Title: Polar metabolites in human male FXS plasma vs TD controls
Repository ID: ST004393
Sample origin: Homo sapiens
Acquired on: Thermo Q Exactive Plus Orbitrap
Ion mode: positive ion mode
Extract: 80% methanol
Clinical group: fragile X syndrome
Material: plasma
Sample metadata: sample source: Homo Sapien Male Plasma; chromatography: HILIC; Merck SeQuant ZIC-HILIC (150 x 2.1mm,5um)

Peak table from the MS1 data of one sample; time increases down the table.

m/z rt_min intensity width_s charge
334.961 13.48 3.6e4 20 -
214.099 13.48 3.6e4 13 -
200.058 13.53 4.3e4 22 -
120.066 13.55 4.8e4 33 -
120.081 13.55 4.4e4 35 -
278.248 13.55 3.6e4 17 -
119.086 13.58 8.1e4 19 -
151.061 13.58 4.2e4 22 -
169.133 13.58 4.2e4 25 -
140.021 13.60 3.7e4 15 -
115.050 13.60 3.7e4 28 -
316.190 13.62 6.2e4 113 -
168.065 13.62 4.1e4 28 -
178.134 13.62 3.8e4 22 -
126.103 13.65 3.0e5 16 -
204.087 13.65 5.2e4 28 -
197.008 13.65 4.3e4 28 -
83.086 13.65 3.9e4 12 -
114.078 13.67 4.5e4 13 -
128.090 13.67 4.4e4 36 -
172.133 13.67 4.0e4 28 -
475.956 13.67 3.8e4 15 -
317.934 13.67 3.5e4 12 -
136.097 13.67 3.5e4 16 -
138.091 13.70 6.2e4 65 -
140.107 13.70 5.1e4 36 -
184.108 13.70 3.9e4 10 -
167.118 13.72 3.9e4 20 -
358.218 13.72 3.8e4 29 -
143.048 13.72 3.7e4 23 -
143.118 13.72 3.4e4 14 -
230.140 13.74 5.8e4 88 -
188.139 13.74 4.1e4 28 -
134.118 13.74 4.0e4 36 -
250.051 13.77 9.8e4 94 -
250.176 13.77 5.2e4 78 -
195.134 13.77 4.0e4 36 -
189.160 13.77 4.0e4 23 -
105.106 13.79 6.6e4 16 -
239.106 13.79 6.3e4 35 -
187.144 13.79 5.7e4 14 -
122.086 13.79 4.1e4 38 -
144.102 13.79 4.1e4 29 -
141.121 13.79 3.7e4 51 -
202.107 13.79 3.7e4 38 -
119.085 13.82 9.1e4 9 -
138.066 13.82 6.4e4 129 -
120.091 13.82 4.8e4 35 -
231.181 13.82 4.6e4 9 -
116.127 13.82 4.3e4 41 -
180.102 13.82 4.1e4 19 -
180.138 13.82 3.9e4 22 -
378.900 13.84 4.5e4 59 -
97.040 13.84 4.2e4 22 -
127.050 13.84 4.0e4 39 -
203.006 13.87 7.0e4 83 -
278.995 13.87 5.6e4 86 -
239.160 13.87 5.5e4 65 -
331.044 13.87 5.0e4 17 -
204.087 13.87 4.7e4 23 -
133.101 13.87 3.8e4 6 -
73.077 13.87 3.5e4 14 -
142.106 13.89 6.3e4 93 -
129.139 13.89 4.1e4 32 -
278.903 13.91 5.2e4 57 -
173.092 13.91 4.2e4 54 -
126.103 13.94 3.0e5 10 -
162.112 13.96 5.5e4 30 -
188.130 13.96 3.3e4 13 -
105.106 13.99 6.6e4 17 -
269.211 13.99 5.0e4 35 -
126.066 13.99 4.5e4 52 -
148.108 13.99 4.4e4 54 -
272.185 13.99 4.2e4 12 -
126.103 14.01 3.1e5 13 -
966.439 14.01 8.7e4 36 -
959.437 14.01 7.6e4 17 -
140.126 14.01 5.0e4 16 -
119.086 14.03 9.2e4 32 -
147.076 14.03 5.4e4 68 -
150.112 14.03 5.1e4 17 -
96.064 14.03 3.9e4 26 -
156.042 14.06 8.0e4 59 -
133.079 14.06 4.9e4 59 -
198.124 14.06 4.0e4 17 -
966.496 14.08 9.4e4 45 -
74.099 14.08 5.2e4 16 -
112.095 14.08 5.0e4 30 -
165.102 14.08 4.7e4 14 -
167.154 14.08 4.5e4 19 -
180.044 14.08 4.5e4 17 -
118.083 14.11 6.9e4 159 -
118.090 14.11 6.6e4 151 -
274.092 14.11 5.7e4 94 -
87.056 14.11 3.5e4 9 -
959.547 14.13 6.6e4 17 -
168.138 14.13 3.7e4 30 -
966.717 14.16 9.0e4 16 -
915.575 14.16 6.6e4 10 -
156.138 14.16 5.9e4 54 -
270.109 14.16 4.1e4 16 -
105.106 14.18 5.4e4 12 -
119.060 14.20 4.7e4 49 -
278.903 14.23 5.0e4 46 -
148.108 14.23 4.9e4 10 -
178.134 14.23 4.2e4 10 -
101.060 14.23 3.8e4 12 -
124.041 14.25 1.6e5 75 -
959.325 14.25 7.6e4 10 -
156.149 14.25 5.7e4 126 -
182.092 14.25 4.4e4 6 -
100.051 14.25 4.3e4 26 -
136.097 14.25 3.6e4 22 -
126.103 14.28 2.8e5 26 -
388.342 14.28 5.9e4 74 -
657.234 14.28 5.5e4 84 -
959.493 14.28 4.3e4 9 -
174.001 14.28 3.8e4 13 -
157.028 14.30 5.0e4 9 -
331.044 14.30 4.4e4 19 -
112.095 14.30 4.2e4 10 -
168.065 14.30 3.9e4 10 -
151.061 14.30 3.5e4 13 -
131.082 14.32 5.3e4 71 -
97.040 14.32 4.1e4 55 -
230.150 14.35 5.8e4 71 -
142.948 14.35 4.9e4 29 -
120.081 14.35 4.5e4 23 -
915.735 14.37 5.3e4 10 -
89.060 14.37 4.5e4 20 -
188.092 14.40 4.6e4 20 -
122.077 14.40 4.2e4 83 -
105.106 14.42 6.1e4 16 -
915.681 14.42 5.2e4 9 -
270.109 14.42 4.7e4 26 -
167.154 14.42 4.5e4 29 -
189.160 14.42 4.3e4 38 -
915.522 14.45 9.4e4 30 -
134.118 14.45 3.9e4 26 -
138.091 14.47 5.8e4 25 -
195.113 14.47 5.0e4 23 -
129.139 14.47 4.2e4 10 -
317.934 14.47 4.0e4 13 -
144.102 14.47 3.9e4 16 -
116.127 14.49 5.0e4 32 -
211.108 14.49 3.6e4 13 -
147.076 14.52 4.3e4 12 -
124.041 14.54 1.8e5 52 -
100.051 14.54 5.2e4 32 -
101.060 14.57 4.4e4 28 -
133.079 14.57 3.7e4 9 -
173.092 14.57 3.7e4 6 -
218.984 14.59 6.3e4 114 -
204.087 14.59 5.6e4 19 -
188.139 14.59 4.1e4 16 -
83.086 14.61 5.0e4 9 -
156.991 14.61 4.4e4 13 -
140.126 14.61 3.6e4 17 -
119.086 14.64 8.2e4 20 -
127.050 14.64 4.6e4 22 -
231.181 14.66 5.5e4 51 -
105.045 14.66 3.9e4 23 -
105.106 14.69 6.5e4 7 -
112.095 14.69 4.7e4 16 -
172.133 14.69 4.7e4 14 -
122.086 14.69 4.3e4 51 -
959.379 14.71 8.8e4 7 -
165.113 14.71 4.4e4 7 -
119.085 14.74 9.2e4 6 -
126.066 14.74 4.6e4 22 -
966.550 14.76 1.6e5 9 -
225.144 14.76 4.6e4 36 -
230.150 14.76 4.5e4 33 -
193.122 14.76 4.2e4 17 -
909.149 14.78 4.1e4 13 -
211.108 14.78 3.9e4 10 -
140.107 14.81 5.7e4 58 -
168.065 14.81 4.2e4 13 -
204.087 14.81 4.1e4 9 -
203.006 14.83 4.8e4 65 -
156.102 14.83 3.9e4 19 -
279.101 14.83 3.6e4 13 -
123.092 14.88 4.4e4 29 -
237.164 14.88 4.3e4 9 -
959.327 14.90 1.3e5 6 -
720.504 14.90 7.8e4 14 -
136.097 14.90 4.6e4 36 -
144.102 14.93 4.5e4 20 -
120.091 14.95 4.9e4 14 -
126.103 14.98 3.0e5 25 -
105.106 14.98 6.6e4 9 -
103.087 14.98 5.7e4 19 -
74.099 14.98 5.5e4 9 -
142.948 14.98 4.2e4 10 -
120.066 15.00 6.2e4 14 -
142.123 15.02 6.2e4 128 -
156.042 15.05 6.5e4 14 -
272.185 15.05 4.1e4 19 -
966.495 15.07 7.5e4 20 -
165.102 15.07 5.1e4 33 -
